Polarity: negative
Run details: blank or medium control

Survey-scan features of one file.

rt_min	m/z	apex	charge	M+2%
23.80	112.039	1.7e5	-	-
23.80	177.988	1.1e5	-	-
23.80	152.011	1.1e5	-	-
23.80	95.024	1.1e5	-	-
23.80	151.994	9.3e4	-	-
23.83	132.937	1.6e5	-	-
23.83	297.152	1.4e5	-	-
23.87	237.015	1.3e5	-	-
23.87	342.048	9.8e4	-	-
23.90	152.070	1.3e5	-	-
23.90	329.025	1.3e5	-	-
23.90	188.004	1.1e5	-	-
23.93	130.049	1.7e5	-	-
23.93	237.004	1.6e5	-	-
23.93	99.019	1.6e5	-	-
23.93	216.015	1.3e5	-	-
23.93	250.528	1.3e5	-	-
23.93	264.034	1.3e5	-	-
23.93	113.023	1.1e5	-	-
23.93	112.998	1.1e5	-	-
23.93	297.027	1.0e5	-	-
23.96	88.047	1.7e5	-	-
23.96	125.036	1.6e5	-	-
23.96	172.956	1.3e5	-	-
23.96	110.034	1.3e5	-	-
23.96	258.005	1.2e5	-	-
23.96	211.036	1.1e5	-	-
23.96	139.013	9.7e4	-	-
24.00	393.058	1.7e5	-	-
24.00	351.027	1.4e5	-	-
24.00	212.010	1.1e5	-	-
24.00	145.050	1.1e5	-	-
24.00	116.933	1.0e5	-	-
24.03	74.023	1.6e5	-	-
24.03	88.039	1.2e5	-	-
24.06	275.031	1.6e5	-	-
24.06	189.023	1.4e5	-	-
24.06	231.015	1.3e5	-	-
24.06	268.010	1.1e5	-	-
24.10	144.974	1.6e5	-	-
24.10	274.047	1.3e5	-	-
24.10	289.010	1.3e5	-	-
24.13	212.074	1.7e5	-	-
24.13	156.011	1.5e5	-	-
24.13	113.034	1.4e5	-	-
24.13	149.976	1.1e5	-	-
24.16	338.053	1.4e5	-	-
24.16	310.011	1.2e5	-	-
24.16	239.139	1.2e5	-	-
24.16	116.070	1.2e5	-	-
24.16	110.071	1.1e5	-	-
24.19	257.239	1.6e5	-	-
24.19	199.133	1.5e5	-	-
24.19	275.042	1.3e5	-	-
24.19	248.032	1.3e5	-	-
24.19	149.009	1.2e5	-	-
24.19	234.024	1.0e5	-	-
24.23	169.998	1.4e5	-	-
24.23	152.070	1.4e5	-	-
24.23	149.059	1.3e5	-	-
24.26	238.046	1.1e5	-	-
24.26	214.036	1.0e5	-	-
24.29	256.036	1.7e5	-	-
24.29	127.004	1.3e5	-	-
24.29	126.054	1.2e5	-	-
24.29	266.031	1.2e5	-	-
24.32	186.112	1.2e5	-	-
24.35	269.248	1.6e5	-	-
24.39	231.014	1.7e5	-	-
24.39	258.005	1.4e5	-	-
24.39	174.980	1.4e5	-	-
24.39	311.042	1.2e5	-	-
24.39	204.515	1.2e5	-	-
24.39	274.021	1.1e5	-	-
24.39	82.028	1.0e5	-	-
24.39	140.070	1.0e5	-	-
24.39	324.026	9.6e4	-	-
24.42	204.023	1.6e5	-	-
24.42	232.025	1.1e5	-	-
24.45	113.034	1.7e5	-	-
24.45	159.101	1.5e5	-	-
24.45	96.976	1.4e5	-	-
24.45	174.016	1.3e5	-	-
24.45	306.037	9.6e4	-	-
24.49	222.014	1.3e5	-	-
24.49	113.934	8.0e4	-	-
24.55	99.018	1.6e5	-	-
24.55	149.975	1.4e5	-	-
24.55	232.046	1.3e5	-	-
24.55	278.042	1.3e5	-	-
24.58	207.013	1.7e5	-	-
24.58	200.172	1.4e5	-	-
24.58	113.023	1.4e5	-	-
24.58	102.018	1.2e5	-	-
24.58	205.007	1.1e5	-	-
24.62	253.216	1.5e5	-	-
24.62	102.055	1.4e5	-	-
24.62	177.012	1.4e5	-	-
24.62	133.064	1.1e5	-	-
24.65	236.031	1.7e5	-	-
24.65	127.038	1.6e5	-	-
24.65	235.009	1.6e5	-	-
24.65	296.031	1.5e5	-	-
24.68	641.570	1.7e5	-	-
24.68	238.107	1.6e5	-	-
24.68	152.011	1.4e5	-	-
24.72	312.026	1.5e5	-	-
24.72	195.509	1.4e5	-	-
24.72	324.984	1.3e5	-	-
24.72	112.998	1.2e5	-	-
24.72	256.036	1.2e5	-	-
24.72	174.016	1.0e5	-	-
24.75	192.030	1.5e5	-	-
24.75	187.096	1.5e5	-	-
24.75	284.031	1.4e5	-	-
24.75	297.026	1.2e5	-	-
24.75	124.003	1.1e5	-	-
24.75	155.106	1.1e5	-	-
24.75	294.015	8.9e4	-	-
24.78	293.053	1.5e5	-	-
24.78	140.070	1.4e5	-	-
24.78	237.015	1.3e5	-	-
24.78	150.502	1.1e5	-	-
24.78	170.022	1.0e5	-	-
24.78	331.031	9.1e4	-	-
24.82	182.010	1.6e5	-	-
24.82	123.055	1.5e5	-	-
24.82	126.054	1.3e5	-	-
24.82	156.011	1.3e5	-	-
24.82	141.001	1.2e5	-	-
24.82	220.177	1.2e5	-	-
24.82	211.025	1.1e5	-	-
24.85	249.999	1.7e5	-	-
24.85	248.032	1.6e5	-	-
24.85	238.046	1.4e5	-	-
24.85	125.014	1.3e5	-	-
24.85	254.248	1.3e5	-	-
24.85	296.042	1.2e5	-	-
24.85	210.051	1.2e5	-	-
24.85	199.096	1.0e5	-	-
24.85	82.028	9.2e4	-	-
24.88	145.086	1.7e5	-	-
24.88	124.960	1.7e5	-	-
24.88	311.042	1.3e5	-	-
24.88	406.042	1.2e5	-	-
24.88	225.043	1.2e5	-	-
24.88	215.020	8.0e4	-	-
24.91	291.026	1.7e5	-	-
24.91	186.996	1.6e5	-	-
24.91	245.021	1.4e5	-	-
24.91	171.517	1.4e5	-	-
24.91	149.059	1.3e5	-	-
24.91	395.046	1.1e5	-	-
24.95	186.112	1.3e5	-	-
25.01	174.016	1.7e5	-	-
25.01	239.139	1.5e5	-	-
25.01	193.070	1.4e5	-	-
25.01	210.025	1.4e5	-	-
25.01	257.021	1.2e5	-	-
25.01	144.974	1.1e5	-	-
25.01	173.117	9.9e4	-	-
25.01	156.065	9.1e4	-	-
25.05	303.037	1.4e5	-	-
25.05	205.159	1.1e5	-	-
25.08	130.049	1.3e5	-	-
25.08	124.982	1.3e5	-	-
25.08	212.074	1.2e5	-	-
25.08	113.059	1.1e5	-	-
25.11	173.080	1.3e5	-	-
25.11	160.060	1.2e5	-	-
25.11	116.985	1.1e5	-	-
25.14	266.031	1.2e5	-	-
25.14	127.014	9.6e4	-	-
25.14	102.018	9.2e4	-	-
25.18	82.028	1.7e5	-	-
25.18	211.025	1.1e5	-	-
25.18	200.172	1.0e5	-	-
25.18	170.081	1.0e5	-	-
25.21	163.506	1.7e5	-	-
25.21	177.012	1.4e5	-	-
25.21	165.039	1.1e5	-	-
25.21	204.023	1.1e5	-	-
25.24	316.021	1.6e5	-	-
25.24	377.035	1.1e5	-	-
25.24	124.987	9.9e4	-	-
25.24	280.235	8.6e4	-	-
25.28	228.204	1.4e5	-	-
25.28	142.014	1.2e5	-	-
25.31	166.009	1.5e5	-	-
25.31	312.026	1.4e5	-	-
25.31	242.031	1.3e5	-	-
25.31	255.026	1.3e5	-	-
25.31	172.014	1.2e5	-	-
25.31	149.009	1.1e5	-	-
25.31	188.004	1.1e5	-	-
25.31	250.144	1.0e5	-	-
25.34	327.037	1.6e5	-	-
25.34	172.141	9.1e4	-	-
25.37	295.021	1.7e5	-	-
25.37	227.031	1.7e5	-	-
25.37	251.050	1.6e5	-	-
25.37	293.053	1.5e5	-	-
25.37	238.046	1.2e5	-	-
25.37	112.002	1.2e5	-	-
25.41	256.037	1.4e5	-	-
25.41	238.107	1.2e5	-	-
25.41	181.010	1.2e5	-	-
25.44	80.010	1.5e5	-	-
25.44	187.512	1.4e5	-	-
25.44	138.029	1.1e5	-	-
25.44	133.064	9.8e4	-	-
25.47	175.512	1.5e5	-	-
25.47	173.993	1.3e5	-	-
25.47	126.055	1.3e5	-	-
25.47	79.955	1.2e5	-	-
25.47	233.040	1.1e5	-	-
25.50	269.247	1.7e5	-	-
25.50	175.014	1.3e5	-	-
25.50	181.512	1.3e5	-	-
25.54	236.031	1.2e5	-	-
25.54	215.020	1.2e5	-	-
25.54	200.172	1.1e5	-	-
25.54	130.049	1.1e5	-	-
25.54	124.002	9.2e4	-	-
25.54	282.016	8.4e4	-	-
25.57	181.998	1.7e5	-	-
25.57	134.034	1.6e5	-	-
25.57	264.034	1.6e5	-	-
25.57	276.015	1.4e5	-	-
25.57	260.042	1.3e5	-	-
25.57	116.024	1.0e5	-	-
25.57	116.985	1.0e5	-	-
25.57	156.065	1.0e5	-	-
25.61	273.088	1.7e5	-	-
25.61	196.517	1.3e5	-	-
25.64	124.961	1.6e5	-	-
25.64	123.001	1.5e5	-	-
25.64	125.013	1.4e5	-	-
25.64	173.117	1.0e5	-	-
25.64	121.039	9.5e4	-	-
25.64	284.052	8.9e4	-	-
25.67	189.023	1.6e5	-	-
25.67	137.023	1.6e5	-	-
25.67	311.042	1.5e5	-	-
25.67	216.015	1.3e5	-	-
25.67	173.081	1.1e5	-	-
25.70	174.980	1.3e5	-	-
25.70	206.046	1.2e5	-	-
25.70	275.042	1.0e5	-	-
25.73	152.070	1.5e5	-	-
25.73	110.071	1.2e5	-	-
25.73	116.927	1.0e5	-	-
25.77	159.101	1.7e5	-	-
25.77	231.015	1.7e5	-	-
25.77	113.023	1.2e5	-	-
25.77	297.242	1.1e5	-	-
25.77	149.944	1.0e5	-	-
25.80	278.042	1.4e5	-	-
25.80	92.024	1.2e5	-	-
25.80	237.024	1.1e5	-	-
25.80	199.036	1.1e5	-	-
25.80	319.021	1.0e5	-	-
25.83	364.032	1.2e5	-	-
25.83	296.042	1.1e5	-	-
25.87	90.008	1.2e5	-	-
25.87	211.025	1.1e5	-	-
25.87	183.021	1.1e5	-	-
25.87	156.011	9.8e4	-	-
25.87	192.004	9.2e4	-	-
25.90	138.029	1.1e5	-	-
25.90	324.046	1.1e5	-	-
25.93	151.039	1.7e5	-	-
25.93	285.269	1.2e5	-	-
25.97	140.070	1.5e5	-	-
25.97	114.055	1.2e5	-	-
25.97	177.012	1.1e5	-	-
25.97	135.018	1.0e5	-	-
26.00	144.065	1.7e5	-	-
26.00	249.999	1.5e5	-	-
26.00	165.040	1.3e5	-	-
26.00	270.026	1.3e5	-	-
26.00	266.031	1.2e5	-	-
26.00	169.998	1.2e5	-	-
26.00	124.982	1.2e5	-	-
26.03	107.035	1.5e5	-	-
26.03	253.216	1.4e5	-	-
26.03	102.055	1.4e5	-	-
26.03	157.964	1.4e5	-	-
26.03	113.059	1.3e5	-	-
26.03	90.026	1.3e5	-	-
26.03	160.507	1.2e5	-	-
26.03	127.013	8.7e4	-	-
26.07	248.032	1.4e5	-	-
26.07	187.512	1.3e5	-	-
26.07	204.023	1.3e5	-	-
26.07	210.025	1.2e5	-	-
26.07	331.031	1.1e5	-	-
26.07	208.044	1.1e5	-	-
26.07	296.032	1.0e5	-	-
26.07	241.047	9.2e4	-	-
26.10	172.014	1.6e5	-	-
26.10	254.248	1.4e5	-	-
26.10	395.046	1.3e5	-	-
26.10	268.010	1.2e5	-	-
26.10	235.009	1.2e5	-	-
26.13	149.982	1.1e5	-	-
26.16	282.251	1.7e5	-	-
26.16	220.178	1.5e5	-	-
26.16	324.984	1.4e5	-	-
26.16	306.036	1.2e5	-	-
26.16	153.029	1.1e5	-	-
26.20	297.152	1.6e5	-	-
26.20	220.036	1.6e5	-	-
26.20	257.238	1.3e5	-	-
26.26	160.060	1.2e5	-	-
26.26	88.004	1.2e5	-	-
26.26	297.242	8.5e4	-	-
26.30	368.035	1.5e5	-	-
26.30	255.026	1.0e5	-	-
26.30	101.006	9.3e4	-	-
26.30	138.029	8.6e4	-	-
26.33	116.927	1.1e5	-	-
26.37	311.042	1.4e5	-	-
26.37	112.002	9.1e4	-	-
26.40	161.509	1.3e5	-	-
26.40	312.026	1.0e5	-	-
26.43	330.290	1.5e5	-	-
26.43	228.204	1.5e5	-	-
26.43	260.042	1.3e5	-	-
26.43	133.064	1.2e5	-	-
26.43	641.569	1.2e5	-	-
26.43	327.037	1.0e5	-	-
26.43	113.023	9.8e4	-	-
26.43	95.979	9.2e4	-	-
26.46	79.955	1.6e5	-	-
26.46	128.070	1.2e5	-	-
26.46	166.009	1.2e5	-	-
26.46	173.080	1.1e5	-	-
26.46	182.010	1.1e5	-	-
26.46	192.004	8.3e4	-	-
26.49	199.133	1.7e5	-	-
26.49	102.018	1.4e5	-	-
26.49	216.015	1.3e5	-	-
26.49	211.025	1.2e5	-	-
26.49	82.028	1.1e5	-	-
26.49	161.017	1.1e5	-	-
26.49	268.010	9.2e4	-	-
26.53	200.172	1.4e5	-	-
26.53	206.046	1.2e5	-	-
26.53	297.027	1.2e5	-	-
26.53	167.008	1.1e5	-	-
26.53	127.075	1.0e5	-	-
26.56	199.036	1.6e5	-	-
26.56	254.248	1.3e5	-	-
26.56	395.045	1.2e5	-	-
26.56	276.015	1.1e5	-	-
26.56	186.996	1.1e5	-	-
26.59	126.055	1.6e5	-	-
26.63	185.028	1.6e5	-	-
26.63	199.512	1.4e5	-	-
26.63	199.096	9.9e4	-	-
26.66	232.046	1.1e5	-	-
26.69	364.032	1.7e5	-	-
26.69	174.015	1.3e5	-	-
26.69	210.025	1.3e5	-	-
26.69	251.050	1.2e5	-	-
26.69	289.011	1.1e5	-	-
26.69	115.050	1.1e5	-	-
26.69	162.029	1.0e5	-	-
26.69	258.005	1.0e5	-	-
26.69	125.036	9.1e4	-	-
26.73	173.993	1.5e5	-	-
26.73	243.033	1.4e5	-	-
26.73	180.522	1.4e5	-	-
26.73	177.988	1.1e5	-	-
26.73	152.011	9.7e4	-	-
26.76	178.024	1.6e5	-	-
26.76	317.053	1.4e5	-	-
26.76	296.258	1.3e5	-	-
26.76	235.120	1.2e5	-	-
26.76	324.027	9.2e4	-	-
26.80	312.026	1.1e5	-	-
26.83	101.006	1.6e5	-	-
26.83	260.042	1.2e5	-	-
26.83	236.031	1.2e5	-	-
26.83	121.039	9.6e4	-	-
26.83	242.175	9.0e4	-	-
26.86	278.042	1.7e5	-	-
26.86	368.035	1.4e5	-	-
26.86	284.031	1.2e5	-	-
26.86	186.112	1.0e5	-	-
26.89	243.024	1.5e5	-	-
26.89	113.023	1.0e5	-	-
26.89	210.041	9.2e4	-	-
26.92	257.021	1.3e5	-	-
26.92	116.078	1.2e5	-	-
26.92	88.005	1.1e5	-	-
26.92	297.242	1.1e5	-	-
26.92	112.014	9.9e4	-	-
26.92	112.050	9.8e4	-	-
